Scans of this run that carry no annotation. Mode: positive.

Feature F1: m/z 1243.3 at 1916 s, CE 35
1. m/z 487.1 (I 18)
2. m/z 633.0 (I 100)
3. m/z 634.1 (I 17)

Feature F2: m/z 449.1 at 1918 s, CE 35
1. m/z 303.0 (I 100)
2. m/z 304.0 (I 15)

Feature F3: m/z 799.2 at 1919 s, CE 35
1. m/z 287.0 (I 100)
2. m/z 432.9 (I 97)
3. m/z 594.8 (I 3)
4. m/z 653.0 (I 5)

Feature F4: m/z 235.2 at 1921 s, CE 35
1. m/z 86.0 (I 100)
2. m/z 87.0 (I 5)

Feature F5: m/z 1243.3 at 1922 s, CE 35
1. m/z 487.0 (I 15)
2. m/z 633.0 (I 100)
3. m/z 634.0 (I 20)

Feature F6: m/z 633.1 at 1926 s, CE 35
1. m/z 487.1 (I 100)
2. m/z 488.0 (I 19)

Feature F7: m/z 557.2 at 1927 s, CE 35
1. m/z 377.9 (I 100)
2. m/z 378.8 (I 5)
3. m/z 379.0 (I 4)
4. m/z 462.1 (I 4)
5. m/z 462.5 (I 3)
6. m/z 471.4 (I 5)
7. m/z 484.0 (I 5)
8. m/z 484.3 (I 5)
9. m/z 540.0 (I 77)
10. m/z 541.0 (I 8)

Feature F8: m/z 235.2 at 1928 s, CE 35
1. m/z 85.9 (I 100)
2. m/z 86.9 (I 4)

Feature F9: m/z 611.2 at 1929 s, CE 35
1. m/z 195.0 (I 6)
2. m/z 236.0 (I 4)
3. m/z 303.0 (I 28)
4. m/z 303.9 (I 3)
5. m/z 365.1 (I 3)
6. m/z 368.1 (I 4)
7. m/z 397.2 (I 35)
8. m/z 398.1 (I 10)
9. m/z 436.1 (I 4)
10. m/z 448.2 (I 35)
11. m/z 449.0 (I 100)
12. m/z 449.9 (I 12)
13. m/z 464.8 (I 3)
14. m/z 577.3 (I 9)

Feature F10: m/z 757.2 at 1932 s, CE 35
1. m/z 287.0 (I 100)
2. m/z 288.0 (I 5)
3. m/z 432.9 (I 86)
4. m/z 433.9 (I 7)
5. m/z 448.9 (I 6)
6. m/z 594.9 (I 50)
7. m/z 595.9 (I 6)

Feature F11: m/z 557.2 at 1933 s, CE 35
1. m/z 378.0 (I 100)
2. m/z 379.0 (I 9)
3. m/z 456.0 (I 3)
4. m/z 462.4 (I 6)
5. m/z 471.5 (I 13)
6. m/z 471.8 (I 5)
7. m/z 483.1 (I 5)
8. m/z 484.2 (I 3)
9. m/z 485.0 (I 4)
10. m/z 539.2 (I 3)
11. m/z 540.0 (I 89)
12. m/z 541.0 (I 10)

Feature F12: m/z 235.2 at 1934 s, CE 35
1. m/z 86.0 (I 100)
2. m/z 87.0 (I 5)

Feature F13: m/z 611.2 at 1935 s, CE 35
1. m/z 195.0 (I 12)
2. m/z 236.0 (I 7)
3. m/z 303.0 (I 32)
4. m/z 365.1 (I 9)
5. m/z 366.1 (I 5)
6. m/z 368.1 (I 9)
7. m/z 369.2 (I 4)
8. m/z 380.1 (I 3)
9. m/z 397.1 (I 78)
10. m/z 398.1 (I 23)
11. m/z 399.1 (I 4)
12. m/z 436.1 (I 12)
13. m/z 448.1 (I 84)
14. m/z 448.9 (I 100)
15. m/z 450.0 (I 11)
16. m/z 577.1 (I 17)
17. m/z 578.2 (I 8)
18. m/z 592.1 (I 4)

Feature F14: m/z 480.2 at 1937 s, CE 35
1. m/z 137.0 (I 5)
2. m/z 161.0 (I 7)
3. m/z 175.0 (I 6)
4. m/z 179.0 (I 6)
5. m/z 187.0 (I 6)
6. m/z 193.0 (I 20)
7. m/z 205.0 (I 11)
8. m/z 235.0 (I 14)
9. m/z 281.8 (I 6)
10. m/z 282.0 (I 5)
11. m/z 291.1 (I 10)
12. m/z 300.0 (I 22)
13. m/z 311.0 (I 11)
14. m/z 319.0 (I 100)
15. m/z 323.1 (I 14)
16. m/z 327.1 (I 9)
17. m/z 341.1 (I 64)
18. m/z 342.0 (I 13)
19. m/z 358.9 (I 94)
20. m/z 359.9 (I 16)
21. m/z 437.9 (I 22)
22. m/z 439.8 (I 29)

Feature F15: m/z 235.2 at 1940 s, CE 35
1. m/z 85.9 (I 100)
2. m/z 87.0 (I 5)

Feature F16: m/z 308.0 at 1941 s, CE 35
1. m/z 175.0 (I 11)
2. m/z 180.0 (I 4)
3. m/z 201.9 (I 38)
4. m/z 203.0 (I 4)
5. m/z 208.0 (I 9)
6. m/z 209.0 (I 17)
7. m/z 215.9 (I 4)
8. m/z 216.0 (I 4)
9. m/z 243.9 (I 91)
10. m/z 245.0 (I 25)
11. m/z 245.9 (I 4)
12. m/z 246.1 (I 4)
13. m/z 265.9 (I 54)
14. m/z 266.7 (I 6)
15. m/z 279.9 (I 100)
16. m/z 281.0 (I 8)
17. m/z 299.5 (I 10)

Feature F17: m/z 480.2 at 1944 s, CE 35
1. m/z 136.9 (I 4)
2. m/z 160.9 (I 5)
3. m/z 175.0 (I 5)
4. m/z 175.2 (I 4)
5. m/z 187.0 (I 8)
6. m/z 193.0 (I 15)
7. m/z 205.0 (I 9)
8. m/z 234.9 (I 9)
9. m/z 282.0 (I 8)
10. m/z 291.1 (I 6)
11. m/z 300.0 (I 22)
12. m/z 311.0 (I 10)
13. m/z 319.0 (I 53)
14. m/z 323.1 (I 18)
15. m/z 327.0 (I 10)
16. m/z 328.9 (I 5)
17. m/z 341.0 (I 66)
18. m/z 342.1 (I 11)
19. m/z 358.9 (I 100)
20. m/z 359.9 (I 16)
21. m/z 437.8 (I 10)
22. m/z 439.9 (I 12)

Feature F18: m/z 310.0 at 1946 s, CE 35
1. m/z 174.9 (I 6)
2. m/z 176.9 (I 15)
3. m/z 180.0 (I 4)
4. m/z 201.9 (I 13)
5. m/z 202.7 (I 5)
6. m/z 202.9 (I 4)
7. m/z 203.9 (I 24)
8. m/z 208.0 (I 7)
9. m/z 208.9 (I 9)
10. m/z 210.0 (I 6)
11. m/z 210.9 (I 4)
12. m/z 239.9 (I 4)
13. m/z 243.9 (I 35)
14. m/z 245.0 (I 22)
15. m/z 246.0 (I 76)
16. m/z 247.0 (I 19)
17. m/z 266.8 (I 7)
18. m/z 267.9 (I 65)
19. m/z 268.9 (I 7)
20. m/z 281.0 (I 12)
21. m/z 281.9 (I 100)
22. m/z 283.0 (I 12)

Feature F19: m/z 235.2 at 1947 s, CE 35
1. m/z 85.9 (I 100)
2. m/z 87.0 (I 7)

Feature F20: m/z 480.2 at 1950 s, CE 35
1. m/z 161.0 (I 8)
2. m/z 175.0 (I 7)
3. m/z 179.0 (I 7)
4. m/z 187.0 (I 9)
5. m/z 193.0 (I 21)
6. m/z 205.0 (I 9)
7. m/z 235.0 (I 15)
8. m/z 282.0 (I 10)
9. m/z 291.1 (I 9)
10. m/z 300.0 (I 43)
11. m/z 301.1 (I 8)
12. m/z 311.1 (I 20)
13. m/z 319.0 (I 88)
14. m/z 323.1 (I 21)
15. m/z 327.1 (I 13)
16. m/z 341.1 (I 78)
17. m/z 342.1 (I 17)
18. m/z 358.9 (I 100)
19. m/z 359.9 (I 15)
20. m/z 437.9 (I 26)
21. m/z 438.9 (I 6)
22. m/z 439.9 (I 32)

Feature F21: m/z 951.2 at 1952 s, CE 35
1. m/z 487.0 (I 100)

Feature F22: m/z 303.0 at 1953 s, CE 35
1. m/z 120.8 (I 57)
2. m/z 152.8 (I 46)
3. m/z 166.9 (I 34)
4. m/z 168.9 (I 100)
5. m/z 173.0 (I 36)
6. m/z 180.7 (I 42)
7. m/z 181.0 (I 56)
8. m/z 183.0 (I 34)
9. m/z 186.8 (I 25)
10. m/z 187.0 (I 22)
11. m/z 200.9 (I 48)
12. m/z 201.1 (I 50)
13. m/z 229.0 (I 68)
14. m/z 238.9 (I 23)
15. m/z 246.8 (I 31)
16. m/z 247.0 (I 30)
17. m/z 256.9 (I 54)
18. m/z 273.9 (I 45)
19. m/z 274.1 (I 44)
20. m/z 275.0 (I 31)
21. m/z 302.9 (I 48)
22. m/z 303.1 (I 28)

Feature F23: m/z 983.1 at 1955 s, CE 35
1. m/z 356.9 (I 4)
2. m/z 417.0 (I 17)
3. m/z 429.0 (I 4)
4. m/z 446.9 (I 3)
5. m/z 516.9 (I 3)
6. m/z 518.9 (I 36)
7. m/z 519.9 (I 11)
8. m/z 656.9 (I 6)
9. m/z 658.0 (I 11)
10. m/z 659.0 (I 100)
11. m/z 660.0 (I 31)
12. m/z 680.9 (I 13)
13. m/z 681.9 (I 4)
14. m/z 818.8 (I 10)
15. m/z 819.6 (I 8)
16. m/z 819.9 (I 8)
17. m/z 820.7 (I 94)
18. m/z 821.7 (I 31)

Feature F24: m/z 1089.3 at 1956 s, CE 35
1. m/z 463.0 (I 74)
2. m/z 464.8 (I 100)
3. m/z 492.0 (I 17)
4. m/z 492.4 (I 8)
5. m/z 624.1 (I 57)
6. m/z 624.8 (I 24)
7. m/z 625.0 (I 31)
8. m/z 626.6 (I 9)
9. m/z 627.0 (I 10)
10. m/z 655.3 (I 9)
11. m/z 786.4 (I 13)
12. m/z 786.8 (I 13)
13. m/z 880.3 (I 7)
14. m/z 924.3 (I 9)
15. m/z 926.0 (I 15)
16. m/z 926.3 (I 7)
17. m/z 926.5 (I 15)
18. m/z 928.4 (I 11)
19. m/z 955.9 (I 13)
20. m/z 1031.6 (I 8)
21. m/z 1069.5 (I 10)
22. m/z 1070.4 (I 15)

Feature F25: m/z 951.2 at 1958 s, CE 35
1. m/z 487.0 (I 100)

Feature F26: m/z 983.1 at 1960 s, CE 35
1. m/z 416.9 (I 11)
2. m/z 428.9 (I 3)
3. m/z 446.7 (I 3)
4. m/z 516.9 (I 4)
5. m/z 518.9 (I 37)
6. m/z 519.8 (I 9)
7. m/z 656.9 (I 7)
8. m/z 658.0 (I 9)
9. m/z 659.0 (I 100)
10. m/z 660.0 (I 26)
11. m/z 680.7 (I 9)
12. m/z 681.0 (I 10)
13. m/z 818.7 (I 9)
14. m/z 819.8 (I 10)
15. m/z 820.7 (I 79)
16. m/z 821.6 (I 22)
17. m/z 821.8 (I 21)

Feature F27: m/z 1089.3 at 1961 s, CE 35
1. m/z 462.9 (I 53)
2. m/z 464.8 (I 100)
3. m/z 592.7 (I 6)
4. m/z 624.0 (I 11)
5. m/z 624.2 (I 14)
6. m/z 624.8 (I 21)
7. m/z 625.1 (I 11)
8. m/z 626.7 (I 14)
9. m/z 665.1 (I 10)
10. m/z 786.8 (I 19)
11. m/z 836.2 (I 8)
12. m/z 839.5 (I 9)
13. m/z 924.8 (I 8)
14. m/z 926.3 (I 13)
15. m/z 1000.2 (I 10)
16. m/z 1029.3 (I 6)
17. m/z 1053.0 (I 8)
18. m/z 1069.9 (I 11)
19. m/z 1070.2 (I 21)
20. m/z 1070.4 (I 17)
21. m/z 1070.8 (I 8)
22. m/z 1071.0 (I 8)

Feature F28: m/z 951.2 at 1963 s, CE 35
1. m/z 487.1 (I 100)
2. m/z 488.0 (I 6)

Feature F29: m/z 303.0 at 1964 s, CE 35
1. m/z 120.8 (I 38)
2. m/z 132.9 (I 14)
3. m/z 140.8 (I 14)
4. m/z 152.8 (I 23)
5. m/z 166.9 (I 30)
6. m/z 169.0 (I 100)
7. m/z 171.0 (I 12)
8. m/z 181.0 (I 61)
9. m/z 182.9 (I 27)
10. m/z 183.1 (I 16)
11. m/z 184.9 (I 12)
12. m/z 186.9 (I 25)
13. m/z 201.0 (I 36)
14. m/z 211.0 (I 17)
15. m/z 229.0 (I 53)
16. m/z 238.9 (I 25)
17. m/z 247.0 (I 39)
18. m/z 257.0 (I 75)
19. m/z 274.0 (I 59)
20. m/z 275.1 (I 30)
21. m/z 285.0 (I 29)
22. m/z 303.0 (I 21)

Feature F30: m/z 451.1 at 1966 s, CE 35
1. m/z 319.0 (I 100)
2. m/z 320.0 (I 5)

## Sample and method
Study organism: Lotus japonicus
Mass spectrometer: LTQ-FT (Thermo Fisher Scientific)
This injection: ecotype: B-129; tissue: stem; organism: Lotus japonicus
Title: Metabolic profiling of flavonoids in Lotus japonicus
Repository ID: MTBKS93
